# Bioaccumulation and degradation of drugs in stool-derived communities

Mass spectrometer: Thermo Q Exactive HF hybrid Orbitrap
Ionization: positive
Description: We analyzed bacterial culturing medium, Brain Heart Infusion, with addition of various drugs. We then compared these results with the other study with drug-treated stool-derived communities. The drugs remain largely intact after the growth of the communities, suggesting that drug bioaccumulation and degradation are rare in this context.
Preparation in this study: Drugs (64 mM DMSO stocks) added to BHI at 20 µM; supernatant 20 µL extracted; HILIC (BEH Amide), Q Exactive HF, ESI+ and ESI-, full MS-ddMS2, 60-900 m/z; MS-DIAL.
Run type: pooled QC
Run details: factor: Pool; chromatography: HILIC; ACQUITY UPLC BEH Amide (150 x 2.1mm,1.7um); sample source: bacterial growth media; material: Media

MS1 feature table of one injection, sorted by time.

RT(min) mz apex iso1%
1.00 85.0401 1.2e6 -
1.00 249.1235 9.2e5 -
1.00 60.5369 7.8e5 -
1.00 151.0425 7.0e5 -
1.00 573.1886 5.7e5 -
1.00 60.5378 5.5e5 -
1.00 133.0319 5.3e5 -
1.00 537.2121 5.1e5 -
1.00 470.1697 4.9e5 -
1.00 100.0397 4.2e5 -
1.00 378.2016 3.9e5 -
1.00 369.1659 3.7e5 -
1.00 414.0960 8.0e5 -
1.00 455.1225 5.7e5 -
1.00 287.2080 4.9e5 -
1.00 164.0742 4.4e5 -
1.01 356.2182 3.6e6 -
1.01 398.0647 1.3e6 -
1.01 205.0644 1.1e6 -
1.01 163.0867 9.0e5 -
1.01 230.0375 8.6e5 -
1.01 233.0590 7.4e5 -
1.01 98.0969 6.1e5 -
1.01 61.7945 5.9e5 -
1.01 371.0538 5.0e5 -
1.01 345.0382 4.5e5 -
1.01 256.0094 3.4e5 -
1.02 169.0795 2.5e6 -
1.02 79.0343 1.6e6 -
1.02 157.0973 9.9e5 -
1.02 269.1496 7.5e5 -
1.02 249.1874 7.4e5 -
1.02 173.0922 4.4e5 -
1.02 198.1320 3.4e5 -
1.02 267.1341 3.4e5 -
1.02 213.9798 2.3e6 9
1.02 224.1183 9.7e5 -
1.02 265.1911 9.6e5 25
1.02 413.1120 6.7e5 -
1.02 323.1140 4.8e5 -
1.02 107.0607 4.7e5 -
1.02 450.1529 3.5e5 -
1.02 248.1774 3.4e5 -
1.03 291.9938 1.4e6 -
1.03 300.1918 1.2e6 -
1.03 352.1846 9.0e5 -
1.03 357.2217 7.6e5 -
1.03 386.0646 7.5e5 -
1.03 230.0864 4.4e5 -
1.04 255.0064 3.7e6 -
1.04 86.0968 3.2e6 -
1.04 129.1024 2.3e6 -
1.04 140.0707 2.1e6 -
1.04 357.0381 1.5e6 -
1.04 79.0191 1.5e6 -
1.04 259.1077 1.3e6 25
1.04 200.0919 1.1e6 -
1.04 223.1077 8.4e5 -
1.04 144.0657 7.7e5 -
1.04 257.0068 6.8e5 -
1.04 228.1234 6.6e5 -
1.04 298.1163 6.5e5 -
1.04 231.9904 6.4e5 -
1.04 448.1555 5.3e5 -
1.04 158.1177 4.9e5 -
1.04 338.3420 4.6e5 -
1.04 291.1344 4.2e5 -
1.04 218.1026 3.9e5 -
1.04 250.0870 3.5e5 -
1.04 547.2734 3.9e6 -
1.04 204.1232 3.1e6 9
1.04 257.1497 2.0e6 16
1.04 277.1186 1.9e6 24
1.04 190.1074 1.8e6 -
1.04 154.9903 1.2e6 -
1.04 449.2372 9.3e5 -
1.04 228.0868 6.7e5 -
1.04 236.1009 4.3e5 -
1.05 146.1176 2.4e6 -
1.05 118.0865 6.6e5 -
1.05 268.1180 5.2e5 -
1.05 198.0956 4.5e5 -
1.05 127.0868 3.4e5 -
1.06 231.0218 1.5e6 -
1.06 139.0503 1.5e6 -
1.06 212.1273 1.1e6 -
1.06 128.1071 1.0e6 -
1.06 441.2711 9.0e5 -
1.06 274.1762 6.9e5 -
1.06 310.2285 5.4e5 -
1.06 232.0356 5.0e5 -
1.06 144.1020 4.9e5 -
1.06 465.1068 3.8e5 -
1.06 231.9574 3.4e5 -
1.06 245.1496 2.4e6 16
1.06 184.0969 1.1e6 -
1.06 345.1658 1.0e6 -
1.06 233.0189 9.0e5 -
1.06 289.1758 9.0e5 -
1.06 217.1183 8.1e5 -
1.06 232.0083 6.2e5 -
1.06 165.1024 5.7e5 -
1.06 240.1344 5.5e5 -
1.06 277.0856 5.2e5 -
1.06 299.1603 4.8e5 -
1.06 273.0169 4.1e5 -
1.06 205.0973 3.6e5 -
1.07 197.0923 3.5e6 -
1.07 748.4842 1.1e6 -
1.07 188.0918 6.9e5 -
1.07 133.5863 5.9e5 -
1.07 197.0381 4.7e5 -
1.07 243.1129 4.3e5 -
1.07 164.1264 4.2e5 -
1.07 522.1651 3.7e5 -
1.07 228.0997 3.5e5 -
1.08 440.2144 1.7e6 29
1.08 283.1290 4.5e5 -
1.08 453.1982 3.6e6 30
1.08 363.0751 8.0e5 -
1.08 158.1289 7.4e5 -
1.08 198.0760 5.7e5 -
1.08 359.0360 5.3e5 -
1.08 333.2021 4.3e5 -
1.08 183.0765 4.0e5 -
1.08 217.1337 3.7e5 -
1.08 248.0868 3.6e5 -
1.09 322.0486 3.1e6 12
1.09 163.1231 2.9e6 -
1.09 186.1238 2.3e6 11
1.09 507.1175 1.6e6 21
1.09 541.1053 6.5e5 -
1.09 251.1854 5.3e5 -
1.09 185.0710 3.8e5 -
1.10 261.0905 2.9e6 -
1.10 161.0598 2.3e6 -
1.10 63.9982 7.4e5 -
1.10 141.0852 6.3e5 -
1.10 356.0363 5.2e5 -
1.10 230.0941 3.7e5 -
1.10 60.0450 3.3e6 -
1.10 79.0094 9.8e5 -
1.10 230.1369 4.1e5 -
1.10 332.0457 3.6e5 -
1.11 105.0661 8.0e5 -
1.11 196.1527 7.6e5 -
1.12 262.0939 5.6e5 -
1.12 460.1808 4.3e5 -
1.12 455.2142 3.6e5 -
1.12 198.1238 3.7e6 12
1.12 438.1986 3.0e6 21
1.12 234.0850 2.2e6 12
1.12 526.1055 7.7e5 36
1.12 214.1073 7.1e5 -
1.12 243.1487 6.6e5 -
1.12 84.0448 6.3e5 -
1.12 509.1334 5.4e5 -
1.12 136.0428 4.9e5 -
1.12 61.7955 4.2e5 -
1.12 472.1863 3.7e5 -
1.12 180.1496 3.6e5 -
1.12 196.0969 3.4e5 -
1.13 229.1183 4.6e6 13
1.13 79.0233 4.0e6 -
1.13 194.1541 1.4e6 -
1.13 210.0954 1.1e6 -
1.13 248.1009 1.1e6 29
1.13 324.0642 1.0e6 -
1.13 253.1184 9.1e5 -
1.13 248.1133 8.8e5 -
1.13 232.0830 8.3e5 -
1.13 116.1072 8.2e5 -
1.13 258.1337 8.2e5 -
1.13 492.1180 8.2e5 -
1.13 473.2610 6.2e5 -
1.13 198.0874 5.9e5 -
1.13 303.1485 4.6e5 -
1.13 648.3270 4.4e5 -
1.13 374.2287 4.2e5 -
1.13 281.1068 4.0e5 -
1.13 465.2710 3.7e5 -
1.13 163.0754 3.6e5 -
1.13 315.1704 3.5e5 -
1.14 384.0489 3.6e5 -
1.14 129.0660 8.3e5 -
1.14 365.0908 3.5e5 -
1.15 158.0813 3.9e6 7
1.15 153.0659 1.9e6 -
1.15 79.0085 9.2e5 -
1.16 196.0798 2.5e6 -
1.16 176.0918 1.1e6 -
1.16 193.0585 5.9e5 -
1.16 494.1338 5.2e5 -
1.16 279.0833 4.9e5 -
1.16 190.0975 4.5e5 -
1.17 227.1217 2.0e6 -
1.17 79.0351 8.8e5 -
1.17 423.1987 8.4e5 -
1.17 548.2761 7.2e5 -
1.17 487.2301 5.7e5 -
1.17 117.0661 4.0e5 -
1.17 437.2143 3.5e5 -
1.18 267.0775 2.1e6 13
1.18 477.1182 8.1e5 34
1.18 212.1151 4.0e5 -
1.18 553.2980 3.9e5 -
1.18 166.0976 3.1e6 -
1.18 100.0396 1.4e6 -
1.18 152.0707 1.1e6 -
1.18 79.0089 8.8e5 -
1.18 307.0489 8.1e5 -
1.18 312.0278 7.7e5 -
1.18 213.0871 7.4e5 -
1.18 61.2742 4.2e5 -
1.18 439.2301 3.4e5 -
1.19 215.1178 1.6e6 18
1.19 260.1058 1.6e6 13
1.19 233.1131 7.9e5 -
1.19 251.1757 5.9e5 -
1.19 289.1547 4.6e5 -
1.20 371.2292 4.3e5 -
1.20 227.0850 3.4e5 -
1.20 290.1533 1.6e6 -
1.20 156.1133 1.1e6 -
1.20 61.2732 5.7e5 -
1.20 230.1371 3.9e5 -
1.21 222.0874 7.2e5 -
1.22 293.1134 2.7e6 21
1.22 250.1164 5.3e5 -
1.23 298.1164 2.3e6 -
1.23 263.1240 1.9e6 -
1.23 214.1339 7.4e5 -
1.23 79.0261 5.4e5 -
1.23 150.1107 8.5e5 -
1.23 231.0800 5.6e5 -
1.23 376.0593 5.0e5 -
1.24 111.0920 4.0e6 7
1.24 295.1112 8.0e5 19
1.24 177.1387 6.6e5 -
1.24 69.0328 5.3e5 -
1.24 182.0926 3.9e5 -
1.25 293.1396 2.5e6 -
1.25 127.0392 1.8e6 -
1.25 139.1231 1.1e6 -
1.25 321.1924 4.9e5 -
1.25 281.1861 4.4e5 -
1.25 311.0738 3.6e5 -
1.25 145.0609 3.5e5 -
1.25 211.1078 2.0e6 11
1.25 278.1865 4.1e5 -
1.26 551.2615 3.6e5 -
1.27 229.1385 7.4e5 -
1.27 69.0340 3.6e5 -
1.28 120.0810 2.0e6 -
1.28 239.1756 8.0e5 -
1.28 182.1541 3.8e5 -
1.29 74.0969 3.2e6 -
1.29 166.0864 3.0e6 10
1.29 231.1340 1.8e6 -
1.29 446.1959 1.5e6 31
1.29 239.1392 1.2e6 -
1.29 169.0584 1.1e6 -
1.29 195.1129 1.0e6 -
1.29 271.1655 7.9e5 -
1.29 207.1242 6.8e5 -
1.29 259.1289 6.2e5 -
1.29 537.5356 5.9e5 -
1.29 156.0656 4.7e5 -
1.29 206.0562 4.4e5 -
1.29 304.2538 4.1e5 -
1.29 235.1078 4.0e5 -
1.29 242.0223 3.8e5 -
1.29 304.1811 3.7e5 -
1.32 74.0969 3.5e6 6
1.32 241.1547 2.3e6 13
1.32 223.1442 1.8e6 13
1.32 140.0530 3.8e5 -
1.32 144.0656 3.8e5 -
1.33 342.2026 4.7e6 19
1.33 181.1336 1.9e6 -
1.33 170.1540 5.9e5 -
1.33 218.1540 5.6e5 -
1.33 216.9059 4.2e5 -
1.33 158.1177 4.0e5 -
1.33 64.5456 3.9e5 -
1.33 292.1180 3.8e5 -
1.33 227.0115 3.7e5 -
1.33 201.1235 1.8e6 -
1.33 132.0657 8.7e5 -
1.33 251.1028 8.6e5 -
1.33 224.0918 6.8e5 -
1.33 263.1062 5.4e5 -
1.33 90.0554 4.8e5 -
1.34 316.1869 1.4e6 -
1.34 218.9040 3.4e5 -
1.35 159.0918 5.8e5 -
1.35 202.1070 4.6e5 -
1.36 201.1023 1.8e6 -
1.36 86.0968 1.1e6 -
1.36 180.0881 6.9e5 -
1.36 364.1854 3.6e5 -
1.37 252.1093 4.5e6 9
1.37 125.1075 7.1e5 -
1.37 294.1434 4.4e5 -
1.37 232.1192 3.6e5 -
1.38 72.0813 7.0e5 -
1.38 268.1450 3.4e5 -
1.38 109.0763 4.1e6 -
1.38 136.0618 9.4e5 -
1.38 255.1341 5.0e5 -
1.38 286.1763 4.6e5 -
1.38 223.1078 3.9e5 -
1.39 249.0845 4.2e5 -
1.39 146.0813 4.0e5 -
1.40 118.0865 2.6e6 7
1.40 190.1075 1.4e6 9
1.40 197.0922 1.2e6 19
1.40 397.2449 8.0e5 -
1.40 168.0479 4.0e5 -
1.40 81.0175 4.8e6 -
1.40 161.0922 2.7e6 7
1.40 257.1134 6.6e5 -
1.40 253.1911 5.3e5 -
1.40 507.1177 5.0e5 -
1.41 76.0377 1.5e6 -
1.41 322.0486 1.3e6 18
1.41 156.1020 1.1e6 -
1.41 76.0391 1.0e6 -
1.41 169.1336 7.0e5 -
1.41 115.0868 5.6e5 -
1.41 273.1599 5.2e5 27
1.41 288.1957 4.0e5 -
1.41 453.2711 3.9e5 -
1.41 291.1786 3.5e5 -
1.41 143.0816 3.4e5 -
1.42 315.2093 7.2e5 -
1.42 142.0976 6.9e5 -
1.42 430.2667 6.3e5 -
1.42 234.0850 3.4e6 11
1.42 316.1293 1.6e6 19
1.42 193.1337 9.7e5 -
1.42 492.1181 9.3e5 -
1.42 449.2372 5.4e5 -
1.42 390.2024 4.3e5 -
1.43 163.1482 2.7e6 16
1.43 290.1751 1.9e6 -
1.43 201.0693 4.8e5 -
1.43 468.2820 4.0e5 -
1.44 213.1002 7.7e5 -
1.44 107.0859 4.0e5 -
1.45 81.0175 4.6e6 -
1.45 79.0094 4.6e5 -
1.46 413.2396 1.8e6 24
1.46 246.1125 1.4e6 16
1.46 299.0326 3.9e5 -
1.47 128.0820 2.8e6 -
1.47 435.2217 1.0e6 -
1.47 263.1504 5.5e5 -
1.47 128.0456 4.3e5 -
1.47 78.2996 3.9e5 -
1.48 206.0459 1.2e6 -
1.48 127.0616 9.1e5 -
1.48 222.0874 5.0e5 -
1.49 248.1028 1.4e6 13
1.49 110.0352 9.6e5 -
1.49 312.0279 9.4e5 -
1.49 395.1597 5.8e5 -
1.49 218.1024 3.9e6 10
1.49 215.1025 1.6e6 -
1.49 225.1598 1.3e6 13
1.49 178.0976 1.3e6 -
1.50 74.0969 3.6e6 -
1.50 384.3474 6.2e5 -
1.50 186.0761 6.1e5 -
1.50 307.1501 5.8e5 -
1.50 158.1540 5.6e5 -
1.50 202.1803 3.8e5 -
1.50 240.0843 3.5e5 -
1.51 312.1344 2.1e6 -
1.51 200.0919 1.3e6 -
1.51 127.0391 1.1e6 -
1.51 267.0775 6.7e5 -
1.51 572.3081 6.6e5 33
1.51 228.1960 3.7e5 -
1.51 181.0608 1.1e6 -
1.51 198.1126 3.5e5 -
1.52 198.0874 6.7e5 -
1.52 222.0199 3.7e5 -
1.53 218.0847 9.2e5 -
1.53 267.1453 2.5e6 -
1.53 118.1229 1.7e6 -
1.53 142.1227 1.0e6 -
1.53 183.0766 5.6e5 -
1.54 104.1073 3.6e6 -
1.54 287.1637 6.2e5 -
1.55 74.0969 3.0e6 -
1.55 130.0864 2.9e6 8
1.55 186.0597 1.2e6 -
1.55 181.0972 1.1e6 -
1.55 426.1908 6.8e5 -
